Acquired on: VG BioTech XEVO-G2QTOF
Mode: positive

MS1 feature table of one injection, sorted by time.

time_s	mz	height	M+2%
90	201.957	8.3e2	-
90	263.084	3.8e2	-
90	158.962	6.6e2	-
91	116.071	5.0e2	-
92	133.032	3.3e2	-
92	186.956	4.2e2	-
92	169.033	3.7e2	-
93	116.068	3.3e2	-
93	169.036	5.2e2	-
93	393.984	3.5e2	-
94	157.013	4.5e2	-
94	186.955	3.5e2	-
94	141.958	8.7e2	-
96	163.939	3.4e2	-
96	139.002	9.4e2	-
96	135.945	3.6e2	-
96	111.011	3.3e2	-
96	116.071	4.2e2	-
97	263.087	4.0e2	-
97	196.053	6.4e2	-
97	158.962	5.7e2	-
97	201.956	9.0e2	-
98	393.985	3.5e2	-
98	157.011	5.0e2	-
99	111.008	4.7e2	-
99	233.943	4.5e2	-
99	263.087	4.2e2	-
99	136.078	4.5e2	-
99	117.016	4.5e2	-
99	326.969	6.2e2	-
100	141.956	4.8e2	-
100	196.063	3.6e2	-
100	256.964	4.2e2	-
101	326.966	8.6e2	-
101	131.052	3.3e2	-
101	361.953	5.5e2	-
101	228.967	7.2e2	-
101	393.981	6.8e2	-
101	233.946	4.6e2	-
102	393.975	5.6e2	-
